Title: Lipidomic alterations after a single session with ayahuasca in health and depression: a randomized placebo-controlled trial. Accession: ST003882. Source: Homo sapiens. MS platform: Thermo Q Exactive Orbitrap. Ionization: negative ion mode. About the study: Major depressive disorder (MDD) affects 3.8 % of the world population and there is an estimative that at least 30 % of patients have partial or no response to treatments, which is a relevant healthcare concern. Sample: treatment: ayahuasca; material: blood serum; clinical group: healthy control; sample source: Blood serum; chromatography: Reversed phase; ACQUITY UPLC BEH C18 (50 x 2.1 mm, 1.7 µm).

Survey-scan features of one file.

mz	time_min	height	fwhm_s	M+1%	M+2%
417.2494	13.08	2.3e5	10	-	-
327.2176	13.08	1.4e5	5	-	-
204.9938	13.09	4.0e5	20	-	-
341.1371	13.09	3.8e5	43	-	-
135.0452	13.09	2.1e5	17	-	-
182.9500	13.09	2.0e5	24	-	-
112.0769	13.09	2.0e5	16	-	-
321.1558	13.09	1.8e5	5	-	-
200.9047	13.09	1.8e5	9	-	-
144.1110	13.09	1.5e5	8	-	-
271.1553	13.10	2.7e5	17	-	-
367.2617	13.10	2.4e5	6	-	-
489.2702	13.10	2.2e5	14	-	-
269.1033	13.10	2.1e5	7	-	-
167.0713	13.10	1.8e5	14	-	-
618.2987	13.12	4.7e5	20	-	-
489.2481	13.12	3.7e5	12	-	-
380.0326	13.12	3.7e5	31	-	-
130.9922	13.12	3.4e5	11	-	-
250.9171	13.12	2.4e5	27	-	-
687.5723	13.12	2.1e5	4	-	-
325.2010	13.12	2.1e5	6	-	-
469.2211	13.12	2.0e5	5	-	-
267.1239	13.12	1.9e5	7	-	-
742.5387	13.12	1.8e5	7	-	-
359.2440	13.12	1.7e5	9	-	-
277.9363	13.13	2.8e5	30	-	-
445.2573	13.13	2.7e5	11	-	-
287.9944	13.13	2.3e5	5	-	-
197.0820	13.13	2.2e5	17	-	-
473.2392	13.13	2.0e5	11	-	-
591.2799	13.14	4.4e5	23	46	61
100.9336	13.14	3.4e5	59	-	-
125.0431	13.14	3.0e5	19	-	-
425.0532	13.14	2.1e5	9	-	-
150.0018	13.14	1.8e5	11	-	-
478.2292	13.14	1.7e5	3	-	-
317.1243	13.14	1.7e5	13	-	-
397.3322	13.14	1.5e5	5	-	-
541.3230	13.15	3.8e5	19	-	-
470.2788	13.15	3.8e5	17	-	-
516.3013	13.15	2.1e5	11	-	-
475.1749	13.15	1.4e5	9	-	-
354.0137	13.16	2.8e5	24	-	-
159.9756	13.16	2.7e5	28	-	-
340.9342	13.16	2.6e5	11	-	-
365.9562	13.16	2.5e5	14	-	-
291.1451	13.16	2.2e5	14	-	-
519.2407	13.16	2.1e5	5	-	-
491.2454	13.16	2.1e5	14	-	-
405.2130	13.16	2.0e5	11	-	-
250.9815	13.17	2.8e5	14	-	-
287.1865	13.17	2.2e5	9	-	-
209.0671	13.19	3.8e5	32	-	-
323.0212	13.19	3.7e5	14	-	-
231.0874	13.19	3.3e5	105	-	-
334.9175	13.19	2.7e5	22	-	-
241.0568	13.19	2.7e5	10	-	-
131.0713	13.19	2.2e5	16	-	-
149.0608	13.19	1.8e5	6	-	-
116.9286	13.20	4.4e5	69	-	-
225.9946	13.20	3.2e5	21	-	-
416.9205	13.20	2.7e5	14	-	-
198.1136	13.20	2.0e5	11	-	-
141.0532	13.20	1.9e5	9	-	-
332.9205	13.21	4.4e5	17	-	-
390.0007	13.21	4.4e5	15	-	-
551.0326	13.21	3.8e5	10	-	-
496.9267	13.21	2.5e5	11	-	-
264.1606	13.21	2.5e5	14	-	-
615.3237	13.22	4.2e5	16	-	-
364.9786	13.22	3.5e5	12	-	-
282.9754	13.22	3.0e5	10	-	-
338.9372	13.22	2.8e5	16	-	-
307.9978	13.22	2.4e5	14	-	-
389.2183	13.22	2.1e5	9	-	-
231.1238	13.22	1.8e5	4	-	-
444.9847	13.23	4.6e5	14	-	-
468.3084	13.23	4.5e5	17	-	-
198.9756	13.23	3.7e5	17	-	-
602.9739	13.23	3.5e5	14	-	-
187.0612	13.23	3.4e5	31	-	-
546.0187	13.23	3.0e5	16	-	-
547.3118	13.23	2.9e5	7	-	-
742.5399	13.23	2.4e5	8	-	-
257.2124	13.23	2.3e5	14	-	-
447.2238	13.23	2.2e5	25	-	-
256.9343	13.23	1.6e5	11	-	-
450.1983	13.23	1.6e5	11	-	-
139.0765	13.23	1.6e5	4	-	-
239.0537	13.25	3.9e5	12	-	-
678.9581	13.25	3.1e5	15	-	-
358.9464	13.25	2.7e5	7	-	-
551.3440	13.25	2.5e5	7	-	-
225.0379	13.25	2.5e5	12	-	-
140.9722	13.25	2.3e5	27	-	-
472.0040	13.25	2.2e5	7	-	-
340.9874	13.25	2.1e5	6	-	-
300.0803	13.26	4.7e5	19	-	-
203.0093	13.26	3.6e5	14	-	-
286.0030	13.26	3.1e5	28	-	-
251.0537	13.26	2.7e5	5	-	-
522.9687	13.26	2.3e5	12	-	-
315.0401	13.26	2.3e5	9	-	-
937.8973	13.26	2.0e5	12	-	-
255.0487	13.26	1.9e5	12	-	-
493.3388	13.27	4.0e5	20	-	-
301.0777	13.27	3.5e5	25	-	-
169.0506	13.27	3.4e5	37	-	-
199.0612	13.27	3.3e5	12	-	-
241.0700	13.27	2.9e5	9	-	-
220.9810	13.27	2.4e5	6	-	-
709.0216	13.27	2.4e5	15	-	-
900.5939	13.27	2.3e5	4	-	-
443.0457	13.27	2.3e5	14	-	-
207.0663	13.27	2.3e5	7	-	-
150.0560	13.27	2.3e5	14	-	-
401.1814	13.27	2.2e5	19	-	-
287.1503	13.27	2.1e5	6	-	-
457.2446	13.27	1.8e5	5	-	-
359.9394	13.28	3.9e5	18	-	-
274.9717	13.28	3.7e5	9	-	-
194.9886	13.28	3.5e5	11	-	-
547.9900	13.28	3.3e5	12	-	-
418.9689	13.28	2.6e5	13	-	-
197.0821	13.28	2.6e5	11	-	-
519.2407	13.28	2.2e5	4	-	-
355.1766	13.28	2.2e5	5	-	-
271.1553	13.28	1.9e5	7	-	-
146.9690	13.28	1.8e5	7	-	-
414.9233	13.30	4.5e5	16	-	-
366.0335	13.30	3.9e5	17	-	-
303.0399	13.30	3.1e5	16	-	-
441.9427	13.30	2.8e5	19	-	-
543.2840	13.30	2.7e5	14	-	-
656.9660	13.30	2.6e5	6	-	-
623.9760	13.30	2.1e5	17	-	-
750.5444	13.31	4.4e5	7	-	-
129.9757	13.31	3.5e5	11	-	-
389.0766	13.31	3.2e5	29	-	-
219.9990	13.31	2.4e5	6	-	-
396.9311	13.31	2.3e5	6	-	-
415.1973	13.31	2.1e5	6	-	-
526.9878	13.31	1.9e5	9	-	-
318.9952	13.32	4.5e5	15	-	-
209.0044	13.32	4.1e5	13	-	-
819.5948	13.32	3.5e5	13	-	-
424.9525	13.32	3.5e5	11	-	-
287.0447	13.32	3.4e5	29	-	-
361.9895	13.32	3.4e5	16	-	-
520.2809	13.32	3.3e5	21	-	-
427.2343	13.32	3.3e5	6	-	-
591.3187	13.32	3.1e5	6	-	-
224.0234	13.32	3.0e5	16	-	-
319.0339	13.32	2.8e5	14	-	-
183.0330	13.32	2.5e5	22	-	-
357.1559	13.32	2.4e5	18	-	-
125.0608	13.32	2.3e5	16	-	-
197.9632	13.32	2.2e5	8	-	-
674.9197	13.32	1.9e5	12	-	-
172.1425	13.32	1.8e5	7	-	-
440.9500	13.32	1.8e5	8	-	-
344.9462	13.32	1.7e5	6	-	-
516.9349	13.33	3.3e5	11	-	-
613.0026	13.33	2.6e5	14	-	-
169.0170	13.33	2.4e5	16	-	-
367.0290	13.33	2.2e5	12	-	-
328.8848	13.33	2.1e5	12	-	-
506.9553	13.33	1.8e5	11	-	-
483.0016	13.34	3.4e5	14	-	-
336.9664	13.34	3.4e5	21	-	-
213.0769	13.34	3.3e5	25	-	-
580.9695	13.34	3.3e5	14	-	-
369.9684	13.34	2.7e5	9	-	-
412.9504	13.34	2.5e5	14	-	-
419.2284	13.34	2.0e5	11	-	-
378.0590	13.34	1.7e5	4	-	-
309.0318	13.35	4.0e5	29	-	-
217.0172	13.35	4.0e5	6	-	-
342.9490	13.35	3.8e5	14	-	-
208.9348	13.35	3.2e5	12	-	-
351.0160	13.35	3.2e5	12	-	-
433.0190	13.35	3.2e5	5	-	-
352.9779	13.35	2.7e5	7	-	-
199.1340	13.35	2.3e5	12	-	-
141.0242	13.35	2.1e5	3	-	-
254.9611	13.37	4.9e5	16	-	-
519.0315	13.37	3.0e5	13	-	-
386.9830	13.37	2.7e5	5	-	-
171.0664	13.37	2.6e5	7	-	-
196.9515	13.37	2.6e5	22	-	-
492.9613	13.37	2.6e5	19	-	-
256.9460	13.37	1.8e5	10	-	-
258.9843	13.38	3.9e5	15	-	-
542.9915	13.38	3.2e5	9	-	-
412.8958	13.38	2.5e5	9	-	-
101.0608	13.38	2.4e5	35	-	-
449.0978	13.38	2.4e5	17	-	-
188.0103	13.38	2.1e5	9	-	-
257.0518	13.38	2.0e5	6	-	-
